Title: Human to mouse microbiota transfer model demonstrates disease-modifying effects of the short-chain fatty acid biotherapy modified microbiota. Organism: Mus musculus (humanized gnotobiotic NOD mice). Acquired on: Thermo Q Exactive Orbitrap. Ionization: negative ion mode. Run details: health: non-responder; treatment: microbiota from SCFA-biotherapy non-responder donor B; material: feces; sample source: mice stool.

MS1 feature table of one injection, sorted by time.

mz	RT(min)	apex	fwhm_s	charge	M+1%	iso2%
222.0077	12.54	3.7e5	18	-	-	-
165.0766	12.56	3.2e6	16	1	9	-
227.0141	12.56	1.5e6	11	-	-	-
227.0666	12.56	8.2e5	13	-	-	-
144.1028	12.56	7.5e5	14	-	-	-
315.0870	12.56	6.5e5	37	-	-	-
227.0461	12.56	6.5e5	13	-	-	-
483.1819	12.56	4.1e5	18	-	-	-
679.3566	12.56	4.1e5	14	-	-	-
210.0873	12.56	3.2e5	11	-	-	-
553.1320	12.56	3.1e5	5	-	-	-
531.1493	12.57	3.2e6	13	-	-	-
249.0048	12.57	1.7e6	15	-	-	-
212.0560	12.57	1.1e6	24	-	-	-
89.0240	12.57	1.0e6	34	-	-	-
137.0354	12.57	9.1e5	22	-	-	-
340.1001	12.57	6.0e5	19	-	-	-
174.9680	12.57	4.9e5	14	-	-	-
366.1382	12.57	4.0e5	28	-	-	-
203.9969	12.57	3.7e5	21	-	-	-
430.1348	12.57	3.5e5	8	-	-	-
691.1846	12.57	3.1e5	7	-	-	-
156.0664	12.57	3.0e5	34	-	-	-
165.0667	12.59	2.2e6	15	-	-	-
285.1089	12.59	1.8e6	18	-	-	-
144.9575	12.59	7.7e5	13	-	-	-
317.0717	12.59	5.5e5	13	-	-	-
191.0196	12.59	3.3e5	19	-	-	-
382.1378	12.59	3.3e5	48	-	-	-
470.0897	12.59	3.1e5	12	-	-	-
200.0675	12.60	3.2e6	20	-	-	-
341.0917	12.60	1.1e6	20	1	20	-
255.0982	12.60	9.8e5	18	-	-	-
365.1348	12.60	8.5e5	24	-	-	-
160.0978	12.60	6.3e5	16	-	-	-
287.1250	12.60	6.1e5	19	-	-	-
192.9810	12.60	4.4e5	15	-	-	-
134.9756	12.60	3.9e5	5	-	-	-
414.1389	12.60	3.8e5	23	-	-	-
520.1322	12.60	3.7e5	5	-	-	-
206.9967	12.60	3.4e5	19	-	-	-
277.0797	12.60	3.2e5	8	-	-	-
314.0856	12.62	2.7e6	21	-	-	-
360.1602	12.62	1.9e6	23	-	-	-
216.0875	12.62	1.3e6	41	-	-	-
389.1055	12.62	1.2e6	27	-	-	-
563.1391	12.62	1.2e6	34	1	30	-
366.1147	12.62	1.1e6	18	-	-	-
159.0408	12.62	7.7e5	18	-	-	-
275.0230	12.62	3.4e5	22	-	-	-
220.0824	12.63	1.1e6	24	-	-	-
266.0781	12.63	9.1e5	34	-	-	-
336.0676	12.63	8.5e5	18	-	-	-
227.0048	12.63	8.5e5	13	-	-	-
532.1530	12.63	7.5e5	13	-	-	-
160.0401	12.63	5.1e5	14	-	-	-
214.0915	12.63	5.1e5	17	-	-	-
409.0830	12.63	4.7e5	14	-	-	-
182.0128	12.63	3.9e5	13	-	-	-
322.1000	12.63	3.6e5	14	-	-	-
242.0525	12.63	3.2e5	18	-	-	-
339.0956	12.65	3.0e6	21	-	-	-
300.1201	12.65	2.4e6	23	1	16	-
258.0977	12.65	1.4e6	54	-	-	-
201.0771	12.65	1.3e6	20	-	-	-
234.0977	12.65	7.4e5	18	-	-	-
194.0821	12.65	4.7e5	15	-	-	-
199.0610	12.65	3.6e5	40	-	-	-
533.1497	12.65	3.5e5	12	-	-	-
278.0451	12.65	3.4e5	8	-	-	-
176.0643	12.65	3.3e5	22	-	-	-
136.0508	12.65	3.2e5	7	-	-	-
282.0839	12.66	2.1e6	15	-	-	-
257.0777	12.66	1.2e6	28	-	-	-
175.0720	12.66	9.8e5	19	-	-	-
155.0018	12.66	8.7e5	12	-	-	-
120.0697	12.66	8.1e5	15	-	-	-
359.0955	12.66	5.5e5	28	-	-	-
321.0281	12.66	4.6e5	17	-	-	-
385.1610	12.66	3.9e5	30	-	-	-
272.9215	12.66	3.5e5	74	-	-	-
321.0651	12.66	3.5e5	21	-	-	-
199.0721	12.66	3.1e5	6	-	-	-
168.0776	12.68	1.1e6	14	-	-	-
132.0300	12.68	8.1e5	15	-	-	-
228.0622	12.68	8.0e5	16	-	-	-
145.9834	12.68	4.3e5	93	-	-	-
314.0698	12.68	3.8e5	27	-	-	-
176.0928	12.68	3.3e5	6	-	-	-
377.1088	12.68	3.2e5	10	-	-	-
358.1135	12.68	3.2e5	26	-	-	-
448.1083	12.69	1.8e6	21	-	-	-
268.0824	12.69	1.5e6	33	-	-	-
151.0609	12.69	7.5e5	15	-	-	-
373.1253	12.69	6.8e5	20	-	-	-
339.0723	12.69	4.7e5	26	-	-	-
470.2648	12.69	4.2e5	34	-	-	-
361.1614	12.69	4.2e5	22	-	-	-
360.1288	12.69	3.4e5	34	-	-	-
211.0718	12.69	3.2e5	23	-	-	-
330.0608	12.71	2.4e6	15	-	-	-
381.1391	12.71	1.6e6	20	-	-	-
273.1092	12.71	1.1e6	22	-	-	-
281.0879	12.71	9.1e5	40	-	-	-
283.0933	12.71	7.2e5	21	-	-	-
297.1203	12.71	7.0e5	22	-	-	-
245.0431	12.71	6.8e5	17	-	-	-
439.1563	12.71	5.8e5	18	-	-	-
379.1238	12.71	3.9e5	46	-	-	-
379.1497	12.71	3.6e5	25	-	-	-
574.1777	12.71	3.5e5	15	-	-	-
175.0610	12.73	3.2e6	25	-	-	-
427.1281	12.73	1.6e6	25	1	25	-
252.0877	12.73	8.9e5	44	-	-	-
287.0520	12.73	7.3e5	14	-	-	-
403.1210	12.73	4.6e5	24	-	-	-
337.1136	12.74	2.3e6	25	-	-	-
288.0716	12.74	8.7e5	50	-	-	-
152.0828	12.74	5.6e5	19	-	-	-
298.1051	12.74	4.5e5	33	-	-	-
213.0073	12.74	4.4e5	16	-	-	-
371.1561	12.74	3.7e5	33	-	-	-
140.9780	12.76	1.7e6	107	-	-	-
352.0427	12.76	4.1e5	18	-	-	-
218.0541	12.76	3.9e5	18	-	-	-
158.0821	12.76	3.3e5	66	-	-	-
348.1124	12.76	3.3e5	21	-	-	-
169.0174	12.77	5.5e5	10	-	-	-
156.0777	12.77	5.1e5	12	-	-	-
286.1883	12.77	4.6e5	21	-	-	-
184.0977	12.77	4.3e5	15	-	-	-
191.0559	12.79	2.6e6	29	1	9	-
196.0724	12.79	9.8e5	23	-	-	-
391.1361	12.79	9.2e5	22	-	-	-
299.0882	12.79	8.2e5	19	-	-	-
338.1163	12.79	4.0e5	19	-	-	-
225.0494	12.79	4.0e5	27	-	-	-
308.0774	12.79	3.6e5	41	-	-	-
220.0283	12.79	3.3e5	21	-	-	-
221.0123	12.79	3.3e5	16	-	-	-
228.9315	12.80	2.7e6	90	-	-	-
347.1104	12.80	1.9e6	27	-	-	-
194.0432	12.80	1.9e6	27	-	-	-
154.0619	12.80	1.4e6	21	-	-	-
122.0246	12.80	8.5e5	15	-	-	-
199.0281	12.80	7.1e5	18	-	-	-
258.1819	12.80	3.7e5	17	-	-	-
124.0014	12.80	3.6e5	97	-	-	-
206.9496	12.82	1.9e6	81	-	-	-
284.0755	12.82	1.1e6	59	-	-	-
294.9033	12.82	7.5e5	44	-	-	-
218.1031	12.82	6.3e5	28	-	-	-
334.8959	12.82	3.8e5	63	-	-	-
449.1311	12.83	6.7e5	39	-	-	-
311.0768	12.83	4.5e5	25	-	-	-
144.0301	12.83	4.3e5	28	-	-	-
222.9147	12.83	4.1e5	101	-	-	-
559.1855	12.83	3.2e5	17	-	-	-
162.0770	12.85	1.2e6	15	-	-	-
315.2036	12.85	5.1e5	18	-	-	-
345.1663	12.85	4.6e5	15	-	-	-
159.0297	12.85	4.3e5	55	-	-	-
129.0192	12.86	1.7e6	26	-	-	-
167.0130	12.86	1.3e6	12	-	-	-
193.0715	12.86	9.9e5	25	-	-	-
118.0508	12.86	6.3e5	21	-	-	-
246.0608	12.88	5.3e5	25	-	-	-
224.0673	12.88	5.2e5	14	-	-	-
261.1091	12.88	3.7e5	46	-	-	-
389.1294	12.88	3.2e5	25	-	-	-
459.1346	12.88	3.1e5	15	-	-	-
302.0876	12.89	1.0e6	29	1	21	-
190.0719	12.91	2.4e6	22	-	-	-
126.9048	12.91	6.0e5	21	-	-	-
221.0455	12.91	5.1e5	19	-	-	-
319.1147	12.91	4.5e5	15	-	-	-
197.0678	12.91	3.3e5	14	-	-	-
405.0705	12.92	1.6e6	115	1	19	-
284.0444	12.92	1.5e6	20	-	-	-
161.0563	12.92	4.7e5	27	-	-	-
342.1176	12.92	4.2e5	25	-	-	-
330.1310	12.92	3.9e5	49	-	-	-
267.0969	12.92	3.9e5	30	-	-	-
295.1292	12.92	3.0e5	28	-	-	-
154.0144	12.94	6.2e5	25	-	-	-
350.1088	12.94	3.2e5	74	-	-	-
158.1184	12.95	1.9e6	15	1	13	-
348.0812	12.95	8.8e5	12	-	-	-
185.0124	12.95	8.4e5	15	-	-	-
89.0240	12.95	8.3e5	10	-	-	-
307.0981	12.95	5.1e5	22	-	-	-
232.0933	12.95	3.9e5	29	-	-	-
139.0373	12.95	3.7e5	10	-	-	-
298.0912	12.95	3.1e5	30	-	-	-
220.1188	12.97	2.4e6	13	1	12	-
288.1219	12.97	1.4e6	37	-	-	-
167.0208	12.97	1.3e6	15	-	-	-
183.0275	12.97	5.4e5	14	-	-	-
99.0449	12.97	5.3e5	15	-	-	-
282.1096	12.97	3.5e5	26	-	-	-
245.1140	12.98	1.2e6	86	-	-	-
239.0560	13.00	1.7e6	21	-	-	-
113.0355	13.00	1.3e6	16	-	-	-
177.0666	13.00	1.2e6	17	-	-	-
289.0692	13.00	1.1e6	21	-	-	-
121.0405	13.00	8.1e5	19	-	-	-
431.0652	13.00	3.2e5	15	-	-	-
152.9956	13.01	2.0e6	15	-	-	-
362.1829	13.01	1.9e6	18	1	23	-
239.0765	13.01	9.4e5	27	-	-	-
419.1418	13.01	4.3e5	15	-	-	-
283.0455	13.01	3.4e5	24	-	-	-
375.1410	13.01	3.1e5	13	-	-	-
123.0562	13.03	2.1e6	18	-	-	-
89.0239	13.03	8.3e5	4	-	-	-
469.1675	13.03	7.8e5	10	-	-	-
135.0560	13.03	6.5e5	15	-	-	-
167.9969	13.03	4.0e5	14	-	-	-
308.0127	13.03	3.1e5	15	-	-	-
242.0411	13.04	7.8e5	17	-	-	-
450.1249	13.04	4.1e5	36	-	-	-
316.0877	13.04	3.2e5	24	-	-	-
202.0485	13.06	2.4e6	16	-	-	-
343.0311	13.06	7.9e5	15	-	-	-
145.0617	13.06	6.4e5	20	-	-	-
140.9655	13.06	3.9e5	148	-	-	-
230.1143	13.06	3.4e5	25	-	-	-
206.1031	13.06	3.1e5	15	-	-	-
144.0664	13.07	1.1e6	25	-	-	-
190.0936	13.07	8.3e5	16	-	-	-
180.0594	13.07	7.2e5	29	-	-	-
132.0664	13.07	5.7e5	15	-	-	-
401.1666	13.07	4.4e5	75	-	-	-
258.1083	13.09	1.3e6	16	-	-	-
328.1015	13.09	6.5e5	34	-	-	-
468.1723	13.09	6.3e5	48	-	-	-
384.1648	13.09	3.5e5	15	-	-	-
275.0760	13.10	1.1e6	28	-	-	-
151.0610	13.10	9.4e5	16	-	-	-
204.0511	13.10	7.7e5	22	-	-	-
159.0661	13.10	6.5e5	46	-	-	-
211.0280	13.10	4.3e5	11	-	-	-
258.0728	13.10	3.7e5	19	-	-	-
279.1349	13.10	3.1e5	14	-	-	-
201.0401	13.12	1.8e6	19	-	-	-
202.0829	13.12	5.2e5	20	-	-	-
246.0440	13.12	4.1e5	16	-	-	-
296.0866	13.13	1.3e6	24	-	-	-
242.0666	13.13	1.2e6	62	-	-	-
229.0828	13.13	5.9e5	70	-	-	-
300.0714	13.13	5.1e5	42	-	-	-
391.0739	13.13	4.2e5	25	-	-	-
378.1402	13.13	3.2e5	55	-	-	-
223.0222	13.13	3.0e5	15	-	-	-
313.0956	13.15	6.2e5	18	-	-	-
207.0507	13.16	9.7e5	56	-	-	-
164.0387	13.16	9.6e5	14	-	-	-
429.1465	13.16	4.5e5	31	-	-	-
318.0673	13.16	4.4e5	20	-	-	-
180.9810	13.18	2.4e6	15	-	-	-
182.9966	13.18	1.3e6	20	-	-	-
213.0769	13.18	5.8e5	47	-	-	-
311.0992	13.18	5.1e5	82	-	-	-
279.0724	13.18	4.8e5	38	-	-	-
377.1083	13.18	4.0e5	25	-	-	-
403.1030	13.18	3.6e5	17	-	-	-
281.0659	13.18	3.1e5	32	-	-	-
489.3021	13.19	4.8e5	52	-	-	-
256.0593	13.19	4.7e5	12	-	-	-
234.0615	13.19	4.3e5	25	-	-	-
209.0453	13.21	1.1e6	22	-	-	-
411.0579	13.21	9.8e5	22	-	-	-
343.1024	13.21	7.1e5	29	-	-	-
413.1076	13.21	3.1e5	29	-	-	-
713.4716	13.21	3.1e5	72	-	-	-
297.0838	13.22	3.1e5	25	-	-	-
307.0662	13.22	3.1e5	35	-	-	-
210.0440	13.24	2.6e6	16	-	-	-
173.0929	13.24	8.1e5	23	-	-	-
165.0548	13.24	4.0e5	24	-	-	-
304.1034	13.25	3.1e6	43	1	12	-
428.1422	13.25	1.6e6	37	-	-	-
244.0457	13.25	8.0e5	16	-	-	-
232.0263	13.25	3.6e5	20	-	-	-
314.0709	13.25	3.6e5	25	-	-	-
272.1727	13.25	3.4e5	15	-	-	-
397.1613	13.25	3.3e5	56	-	-	-
232.0824	13.27	2.0e6	45	-	-	-
340.1131	13.27	4.3e5	23	-	-	-
352.1255	13.30	5.7e5	24	-	-	-
329.0867	13.30	3.9e5	27	-	-	-
378.1662	13.30	3.5e5	21	-	-	-
256.0937	13.32	9.3e5	25	-	-	-
593.1493	13.32	5.2e5	23	-	-	-
489.1456	13.32	3.6e5	22	-	-	-
225.0979	13.32	3.0e5	19	-	-	-
174.0769	13.33	2.1e6	15	1	7	-
94.9804	13.35	2.0e6	10	-	-	-
321.0810	13.35	7.2e5	21	-	-	-
244.1664	13.35	6.3e5	16	-	-	-
452.1406	13.35	3.6e5	133	-	-	-
330.0803	13.36	8.2e5	25	-	-	-
335.1228	13.36	8.2e5	14	-	-	-
221.0124	13.36	7.1e5	15	-	-	-
448.1079	13.36	7.0e5	19	-	-	-
115.0035	13.36	5.2e5	26	-	-	-
327.1312	13.36	4.5e5	19	-	-	-
419.1473	13.36	4.2e5	29	-	-	-
192.0875	13.36	3.7e5	15	-	-	-
170.9967	13.36	3.1e5	16	-	-	-
295.1033	13.38	3.0e6	45	-	-	-
317.0843	13.38	5.2e5	23	-	-	-
203.0924	13.38	4.6e5	58	-	-	-
399.1519	13.38	4.2e5	33	-	-	-
318.1304	13.39	2.5e6	33	1	18	-
427.1280	13.39	9.0e5	25	-	-	-
225.0600	13.39	5.4e5	25	-	-	-
265.0565	13.39	3.4e5	33	-	-	-
289.0920	13.41	7.9e5	44	-	-	-
137.9864	13.41	4.6e5	12	-	-	-
205.0828	13.41	4.5e5	23	-	-	-
324.1312	13.41	3.9e5	57	-	-	-
222.9916	13.41	3.0e5	12	-	-	-
156.9429	13.42	8.9e5	141	-	-	-
345.0796	13.42	8.8e5	77	-	-	-
279.0961	13.42	6.8e5	41	-	-	-
189.0766	13.42	4.9e5	48	-	-	-
364.0489	13.44	1.1e6	24	-	-	-
368.0444	13.44	4.9e5	16	-	-	-
331.0808	13.44	3.5e5	42	-	-	-
461.1509	13.44	3.1e5	30	-	-	-
334.0774	13.45	2.0e6	28	1	18	-
175.0723	13.45	3.4e5	20	-	-	-
238.0720	13.47	2.2e6	14	-	-	-
366.0455	13.47	6.3e5	21	-	-	-
310.1156	13.47	4.0e5	25	-	-	-
405.0478	13.48	5.6e5	21	-	-	-
94.0295	13.48	4.0e5	44	-	-	-
296.1062	13.48	3.9e5	32	-	-	-
440.2548	13.50	2.2e6	50	1	30	-
226.0832	13.50	1.2e6	15	-	-	-
448.1449	13.50	3.3e5	38	-	-	-
250.0383	13.50	3.2e5	25	-	-	-
94.9804	13.51	2.1e6	5	-	-	-
194.0821	13.51	5.6e5	13	-	-	-
191.0670	13.51	4.0e5	32	-	-	-
197.0453	13.53	9.5e5	95	-	-	-
359.0749	13.53	5.6e5	45	-	-	-
355.1496	13.53	5.4e5	23	-	-	-
165.0192	13.53	3.3e5	32	-	-	-
284.1250	13.54	2.9e6	18	1	15	-
273.1452	13.54	8.7e5	15	-	-	-
377.1205	13.54	6.9e5	23	-	-	-
351.0386	13.54	5.0e5	17	-	-	-
326.0862	13.54	4.2e5	53	-	-	-
345.1414	13.54	3.7e5	26	-	-	-
236.0574	13.54	3.5e5	34	-	-	-
137.0588	13.54	3.3e5	22	-	-	-
187.0610	13.56	1.9e6	37	1	8	-
418.1464	13.56	1.6e6	32	-	-	-
362.1323	13.56	1.0e6	16	1	23	-
163.0246	13.56	8.6e5	21	-	-	-
243.0622	13.56	8.1e5	17	-	-	-
306.1060	13.56	4.7e5	14	-	-	-
267.0506	13.56	4.6e5	30	-	-	-
87.0086	13.56	3.8e5	8	-	-	-
283.1043	13.56	3.7e5	24	-	-	-
359.1932	13.56	3.1e5	15	-	-	-
297.1066	13.57	1.0e6	19	-	-	-
220.0823	13.57	9.0e5	57	-	-	-
271.1297	13.57	7.6e5	16	-	-	-
274.0563	13.57	7.3e5	20	-	-	-
195.0079	13.57	6.5e5	14	-	-	-
217.0176	13.57	3.6e5	20	-	-	-
488.3078	13.57	3.6e5	76	-	-	-
264.0546	13.57	3.4e5	33	-	-	-
349.0232	13.57	3.3e5	18	-	-	-
303.1386	13.57	3.2e5	18	-	-	-
304.0660	13.60	3.6e5	28	-	-	-
338.1107	13.62	3.2e5	51	-	-	-
302.1357	13.63	2.2e6	16	-	-	-
363.1666	13.63	1.9e6	16	1	21	-
102.0559	13.63	1.3e6	17	-	-	-
264.1087	13.63	1.1e6	25	-	-	-
252.0623	13.63	7.6e5	31	-	-	-
375.1397	13.63	6.2e5	19	-	-	-
162.0770	13.63	4.0e5	31	-	-	-
87.0086	13.63	3.6e5	37	-	-	-
266.0692	13.63	3.4e5	23	-	-	-
241.1304	13.65	5.4e5	24	-	-	-
122.0723	13.66	3.3e6	18	1	9	-
281.1253	13.66	7.7e5	21	-	-	-
414.1394	13.66	6.1e5	16	-	-	-
272.0889	13.68	1.4e6	30	1	12	-
184.9926	13.68	3.8e5	15	-	-	-
212.0673	13.68	3.1e5	23	-	-	-
238.0831	13.70	7.6e5	18	-	-	-
264.0721	13.70	5.0e5	19	-	-	-
152.9862	13.70	4.1e5	14	-	-	-
166.0620	13.71	2.2e6	18	-	-	-
